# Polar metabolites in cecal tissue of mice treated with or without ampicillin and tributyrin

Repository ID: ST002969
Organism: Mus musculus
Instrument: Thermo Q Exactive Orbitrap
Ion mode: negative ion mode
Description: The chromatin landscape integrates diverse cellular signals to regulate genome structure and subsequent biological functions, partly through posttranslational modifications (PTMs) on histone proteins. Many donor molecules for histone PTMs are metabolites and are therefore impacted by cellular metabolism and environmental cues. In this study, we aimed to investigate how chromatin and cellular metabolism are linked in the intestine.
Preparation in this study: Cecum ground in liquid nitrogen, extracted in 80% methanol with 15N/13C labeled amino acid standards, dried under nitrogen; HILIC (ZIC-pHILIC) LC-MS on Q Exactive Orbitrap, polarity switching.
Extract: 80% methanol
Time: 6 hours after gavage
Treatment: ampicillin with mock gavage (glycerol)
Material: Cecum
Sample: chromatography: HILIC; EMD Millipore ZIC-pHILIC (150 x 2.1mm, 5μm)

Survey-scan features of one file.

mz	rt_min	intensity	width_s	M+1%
116.025	4.07	7.7e4	15	-
119.061	4.07	7.0e4	11	-
138.031	4.07	6.1e4	16	-
191.057	4.07	4.9e4	16	-
148.063	4.07	4.9e4	11	-
133.060	4.07	4.6e4	15	-
79.030	4.07	4.5e4	15	-
196.025	4.10	1.3e5	13	-
121.030	4.10	1.3e5	18	-
149.995	4.10	8.7e4	273	-
169.087	4.10	6.7e4	18	-
637.396	4.11	5.5e4	46	-
867.542	4.11	4.6e4	22	-
155.071	4.13	9.9e4	18	-
114.936	4.13	8.7e4	13	-
97.004	4.13	7.6e4	15	-
764.564	4.14	1.9e5	77	-
72.994	4.16	1.8e5	24	-
270.117	4.16	1.4e5	37	-
494.258	4.17	8.7e4	27	33
871.534	4.20	1.2e5	42	-
175.098	4.22	6.8e4	15	-
274.124	4.22	6.0e4	20	-
61.008	4.26	1.3e5	26	-
187.025	4.26	1.0e5	13	-
261.098	4.26	5.6e4	27	-
873.547	4.26	4.6e4	38	-
143.035	4.29	9.2e4	16	-
72.994	4.32	2.4e5	11	-
116.935	4.32	2.4e5	16	-
213.964	4.32	2.0e5	15	-
61.008	4.32	9.7e4	7	-
79.957	4.32	9.7e4	7	-
189.038	4.32	4.5e4	11	-
584.054	4.32	2.6e5	16	21
588.047	4.32	9.5e4	16	22
872.539	4.32	7.4e4	35	-
114.936	4.35	4.2e5	15	-
196.011	4.35	2.0e5	13	-
188.986	4.35	1.1e5	13	-
849.549	4.35	6.6e4	40	-
93.010	4.38	8.8e4	9	-
575.359	4.38	7.5e4	44	-
160.897	4.44	3.1e5	13	-
239.997	4.44	1.3e5	15	-
215.093	4.44	1.3e5	24	-
122.898	4.44	5.7e4	13	-
248.093	4.44	5.1e4	15	-
831.504	4.44	2.7e5	38	78
864.570	4.44	2.2e5	46	36
847.535	4.44	1.3e5	42	63
162.894	4.47	3.1e5	13	-
172.063	4.47	1.7e5	7	-
213.089	4.47	1.1e5	16	-
164.891	4.47	9.8e4	13	-
202.091	4.47	5.4e4	16	-
117.021	4.47	5.3e4	5	-
135.056	4.47	5.2e4	20	-
821.520	4.47	4.5e4	35	-
93.010	4.50	1.1e5	7	-
61.008	4.50	1.0e5	13	-
123.020	4.50	5.6e4	31	-
765.572	4.50	8.3e4	69	-
639.412	4.50	4.5e4	27	-
274.112	4.53	4.5e4	15	-
807.503	4.53	2.9e5	33	-
806.498	4.53	8.7e4	33	-
815.564	4.53	6.8e4	27	-
349.060	4.56	1.8e5	15	18
235.121	4.56	5.7e4	82	-
351.218	4.56	4.9e4	20	-
763.561	4.56	3.8e5	79	-
808.512	4.56	3.3e5	36	48
784.514	4.56	3.1e5	38	39
871.593	4.56	1.2e5	29	-
93.009	4.59	1.0e5	5	-
127.113	4.59	6.5e4	13	-
101.036	4.59	6.3e4	53	-
816.576	4.59	1.0e5	31	-
842.592	4.59	1.0e5	45	-
744.520	4.59	7.2e4	24	-
805.489	4.59	5.7e4	31	-
578.045	4.59	5.7e4	9	-
576.048	4.59	5.0e4	13	-
145.087	4.62	3.4e5	13	9
99.020	4.62	3.0e5	34	-
107.038	4.62	1.4e5	20	-
380.129	4.62	1.1e5	24	-
162.067	4.62	8.1e4	56	-
140.047	4.62	5.9e4	16	-
117.021	4.62	5.8e4	9	-
164.047	4.62	5.6e4	33	-
133.060	4.62	4.8e4	27	-
119.036	4.62	4.6e4	11	-
152.047	4.62	4.6e4	35	-
173.987	4.65	2.5e5	9	-
248.096	4.65	9.6e4	13	-
115.004	4.65	6.6e4	22	-
146.036	4.65	6.2e4	29	-
209.990	4.65	5.6e4	11	-
155.071	4.65	5.5e4	20	-
262.124	4.65	4.7e4	18	-
592.363	4.66	1.5e5	27	57
687.332	4.66	8.3e4	24	-
605.025	4.66	5.9e4	11	-
791.553	4.69	1.7e5	40	-
848.600	4.69	1.3e5	111	47
603.027	4.69	6.9e4	9	-
844.607	4.69	5.0e4	22	-
135.971	4.71	4.8e5	11	-
135.945	4.71	2.0e5	40	-
159.103	4.71	1.5e5	9	-
275.023	4.71	9.8e4	11	-
870.588	4.72	2.3e5	108	-
730.377	4.72	1.2e5	9	-
510.289	4.72	8.3e4	20	-
726.514	4.72	4.6e4	22	-
120.057	4.74	4.6e5	29	-
65.998	4.74	4.4e5	40	-
130.041	4.74	3.7e5	7	-
118.041	4.74	3.7e5	11	-
131.036	4.74	3.5e5	7	-
69.009	4.74	3.2e5	18	-
253.051	4.74	3.2e5	13	18
147.068	4.74	3.0e5	7	-
159.068	4.74	2.5e5	47	-
157.052	4.74	2.4e5	7	-
122.036	4.74	2.4e5	29	-
96.057	4.74	2.4e5	29	-
171.068	4.74	2.3e5	45	-
163.063	4.74	2.2e5	31	-
186.078	4.74	2.1e5	31	-
81.046	4.74	2.1e5	29	-
90.010	4.74	2.0e5	7	-
280.122	4.74	1.9e5	13	15
108.020	4.74	1.8e5	56	-
134.072	4.74	1.8e5	27	-
258.117	4.74	1.6e5	22	-
149.047	4.74	1.5e5	24	-
67.030	4.74	1.5e5	7	-
93.010	4.74	1.4e5	14	-
144.057	4.74	1.3e5	7	-
104.026	4.74	1.3e5	16	-
146.072	4.74	1.2e5	11	-
198.079	4.74	1.2e5	27	-
177.078	4.74	1.2e5	7	-
135.068	4.74	1.2e5	24	-
116.025	4.74	1.1e5	7	-
97.005	4.74	1.1e5	31	-
94.041	4.74	1.1e5	5	-
80.026	4.74	1.1e5	15	-
94.005	4.74	1.0e5	33	-
160.063	4.74	1.0e5	7	-
97.041	4.74	9.8e4	27	-
162.079	4.74	9.3e4	7	-
174.079	4.74	9.3e4	7	-
84.020	4.74	8.6e4	16	-
200.094	4.74	8.3e4	9	-
148.063	4.74	7.6e4	7	-
150.031	4.74	7.2e4	31	-
135.031	4.74	7.1e4	27	-
79.030	4.74	7.1e4	5	-
189.078	4.74	6.8e4	27	-
119.062	4.74	6.2e4	27	-
137.047	4.74	5.9e4	5	-
119.025	4.74	5.6e4	26	-
158.072	4.74	5.6e4	5	-
160.052	4.74	5.0e4	7	-
188.094	4.74	4.9e4	5	-
202.073	4.74	4.7e4	26	-
715.231	4.75	3.1e5	13	32
515.123	4.75	2.7e5	11	28
519.144	4.75	1.6e5	18	-
451.090	4.75	1.3e5	29	-
628.326	4.75	1.2e5	11	50
594.377	4.75	1.2e5	22	-
603.354	4.75	1.0e5	16	-
759.503	4.75	6.1e4	22	-
598.374	4.75	5.1e4	11	-
137.941	4.77	8.5e4	36	-
261.007	4.77	8.1e4	9	-
204.124	4.77	7.7e4	11	-
508.341	4.78	4.7e5	13	29
463.283	4.78	4.3e5	9	-
604.326	4.78	4.2e5	11	33
570.342	4.78	3.1e5	11	33
522.356	4.78	2.7e5	11	40
612.332	4.78	2.6e5	13	32
438.271	4.78	2.3e5	11	34
702.345	4.78	1.5e5	5	-
590.347	4.78	1.4e5	13	-
457.236	4.78	1.2e5	9	-
459.252	4.78	1.1e5	11	-
518.362	4.78	1.1e5	11	-
518.325	4.78	1.0e5	9	-
461.267	4.78	9.1e4	13	-
606.341	4.78	9.0e4	11	-
546.394	4.78	8.4e4	14	-
444.333	4.78	8.1e4	9	-
611.379	4.78	5.8e4	11	-
154.087	4.80	3.7e5	11	11
329.191	4.80	3.3e5	9	16
286.622	4.80	2.2e5	9	35
211.055	4.80	1.7e5	9	-
175.098	4.80	1.5e5	9	-
289.130	4.80	1.4e5	11	32
203.093	4.80	1.3e5	9	-
163.040	4.80	1.2e5	7	-
232.065	4.80	1.2e5	9	-
218.049	4.80	9.5e4	16	-
127.001	4.80	9.3e4	9	-
61.008	4.80	9.2e4	7	-
333.198	4.80	8.9e4	9	-
216.088	4.80	7.4e4	13	-
93.035	4.80	6.8e4	7	-
215.056	4.80	5.3e4	7	-
293.630	4.80	5.2e4	7	-
315.127	4.80	4.9e4	11	-
216.034	4.80	4.9e4	7	-
155.035	4.80	4.5e4	11	-
511.273	4.81	3.3e5	9	-
593.407	4.81	2.6e5	9	37
482.120	4.81	2.2e5	13	-
524.336	4.81	1.9e5	7	-
593.370	4.81	1.8e5	29	-
552.309	4.81	1.7e5	7	-
468.250	4.81	1.4e5	11	-
492.310	4.81	1.4e5	11	-
505.129	4.81	1.3e5	11	-
607.422	4.81	1.3e5	11	38
591.353	4.81	1.2e5	13	-
552.368	4.81	1.2e5	9	-
551.305	4.81	1.1e5	7	-
586.315	4.81	1.1e5	9	-
562.315	4.81	1.1e5	9	-
493.350	4.81	1.1e5	16	-
552.331	4.81	6.2e4	13	-
202.054	4.83	3.7e5	9	9
302.599	4.83	3.4e5	7	28
220.077	4.83	3.4e5	7	-
157.087	4.83	3.0e5	7	-
173.046	4.83	2.9e5	7	-
201.077	4.83	2.8e5	7	-
133.992	4.83	2.8e5	5	-
162.903	4.83	2.4e5	7	-
409.236	4.83	2.1e5	9	17
72.994	4.83	2.0e5	11	-
262.096	4.83	2.0e5	9	35
173.082	4.83	1.9e5	14	-
171.103	4.83	1.7e5	34	-
234.081	4.83	1.7e5	7	-
125.061	4.83	1.5e5	5	-
214.054	4.83	1.4e5	7	-
329.233	4.83	1.3e5	9	-
243.044	4.83	1.3e5	7	-
152.072	4.83	1.3e5	7	-
239.140	4.83	1.3e5	282	-
185.082	4.83	1.3e5	11	-
164.900	4.83	1.2e5	7	-
185.046	4.83	1.2e5	7	-
79.957	4.83	1.1e5	11	-
199.098	4.83	1.1e5	7	-
315.175	4.83	9.9e4	7	-
213.077	4.83	9.6e4	9	-
215.093	4.83	9.3e4	9	-
199.061	4.83	7.9e4	13	-
203.129	4.83	7.9e4	9	-
301.159	4.83	7.6e4	5	-
234.065	4.83	7.4e4	7	-
127.077	4.83	7.0e4	13	-
259.119	4.83	6.9e4	11	-
227.093	4.83	6.6e4	9	-
158.065	4.83	6.3e4	16	-
353.233	4.83	6.3e4	7	-
275.150	4.83	5.5e4	7	-
211.061	4.83	5.3e4	9	-
197.082	4.83	5.2e4	7	-
206.061	4.83	4.9e4	7	-
94.995	4.83	4.9e4	13	-
238.109	4.83	4.8e4	34	-
269.103	4.83	4.8e4	9	-
243.087	4.83	4.8e4	22	-
229.072	4.83	4.6e4	11	-
462.257	4.84	4.4e5	9	37
460.284	4.84	4.3e5	9	35
526.351	4.84	3.8e5	7	31
528.265	4.84	3.6e5	9	28
526.315	4.84	3.6e5	9	35
504.310	4.84	3.5e5	9	32
461.250	4.84	3.5e5	9	52
506.326	4.84	2.9e5	11	31
469.266	4.84	2.5e5	9	21
609.365	4.84	1.9e5	14	-
475.266	4.84	1.8e5	7	-
471.312	4.84	1.8e5	7	-
511.183	4.84	1.7e5	11	41
572.328	4.84	1.7e5	9	-
448.174	4.84	1.5e5	9	-
451.166	4.84	1.4e5	7	-
610.370	4.84	1.3e5	16	-
490.330	4.84	1.1e5	9	-
453.264	4.84	1.0e5	11	-
678.399	4.84	1.0e5	9	-
443.175	4.84	9.5e4	7	-
487.306	4.84	8.9e4	9	-
759.432	4.84	8.7e4	9	-
479.336	4.84	7.3e4	7	-
439.161	4.84	7.2e4	9	-
488.314	4.84	6.7e4	9	-
205.035	4.86	4.4e5	7	-
436.283	4.86	4.3e5	9	21
349.002	4.86	3.7e5	7	-
391.286	4.86	3.6e5	7	26
375.185	4.86	3.4e5	7	24
173.009	4.86	3.4e5	7	-
83.014	4.86	2.9e5	7	-
202.109	4.86	2.6e5	9	-
164.035	4.86	2.4e5	7	-
57.034	4.86	2.3e5	7	-
200.078	4.86	2.2e5	7	-
228.160	4.86	2.2e5	7	-
161.082	4.86	2.2e5	9	-
401.164	4.86	1.9e5	9	-
328.162	4.86	1.8e5	9	-
143.071	4.86	1.7e5	7	-
311.223	4.86	1.7e5	7	-
189.113	4.86	1.7e5	7	-
172.098	4.86	1.5e5	11	-
113.061	4.86	1.4e5	7	-
110.025	4.86	1.4e5	9	-
151.040	4.86	1.3e5	9	-
173.118	4.86	1.1e5	9	-
343.213	4.86	1.0e5	9	-
149.024	4.86	1.0e5	5	-
245.103	4.86	8.7e4	9	-
255.133	4.86	8.3e4	7	-
192.981	4.86	8.2e4	9	-
159.030	4.86	7.5e4	9	-
97.066	4.86	7.1e4	11	-
217.108	4.86	7.0e4	9	-
227.202	4.86	6.7e4	13	-
231.087	4.86	6.2e4	11	-
169.087	4.86	6.1e4	7	-
184.001	4.86	5.9e4	7	-
206.082	4.86	5.8e4	9	-
170.082	4.86	5.8e4	7	-
373.169	4.86	5.8e4	7	-
127.040	4.86	5.5e4	11	-
214.109	4.86	5.5e4	7	-
391.180	4.86	5.4e4	7	-
285.126	4.86	5.3e4	9	-
141.056	4.86	5.3e4	7	-
379.013	4.86	5.1e4	7	-
492.346	4.87	4.1e5	13	-
512.297	4.87	4.1e5	7	25
466.294	4.87	3.8e5	7	21
450.299	4.87	2.6e5	9	-
607.349	4.87	2.4e5	11	46
474.262	4.87	2.1e5	9	-
633.401	4.87	1.7e5	11	27
495.747	4.87	1.6e5	7	-
595.385	4.87	1.6e5	14	-
517.229	4.87	1.5e5	7	-
758.498	4.87	1.4e5	31	-
456.260	4.87	1.3e5	7	-
488.248	4.87	1.3e5	5	-
447.312	4.87	1.1e5	9	-
542.311	4.87	9.6e4	9	-
491.156	4.87	9.2e4	5	-
449.146	4.87	9.1e4	7	-
467.214	4.87	8.7e4	7	-
526.248	4.87	8.6e4	11	-
664.420	4.87	7.9e4	7	-
782.499	4.87	6.9e4	40	-
513.907	4.87	6.9e4	7	-
501.321	4.87	6.2e4	7	-
578.309	4.87	6.1e4	9	-
342.088	4.89	3.7e5	9	-
135.045	4.89	1.5e5	11	-
113.036	4.89	1.1e5	11	-
369.228	4.89	7.8e4	9	-
270.125	4.89	7.2e4	9	-
233.039	4.89	5.4e4	7	-
236.093	4.89	5.1e4	9	-
643.289	4.90	4.3e5	11	35
621.305	4.90	3.7e5	11	-
496.305	4.90	3.4e5	9	21
814.559	4.90	1.9e5	44	28
513.289	4.90	1.8e5	9	-
621.364	4.90	1.4e5	11	-
494.362	4.90	1.1e5	11	-
635.381	4.90	1.0e5	11	-
475.124	4.90	8.4e4	11	-
744.520	4.90	7.8e4	7	-
724.499	4.90	5.1e4	49	-
257.078	4.92	7.3e4	7	-
195.066	4.92	5.8e4	9	-
561.251	4.93	2.5e5	24	-
673.482	4.93	1.8e5	67	41
559.167	4.93	1.4e5	13	33
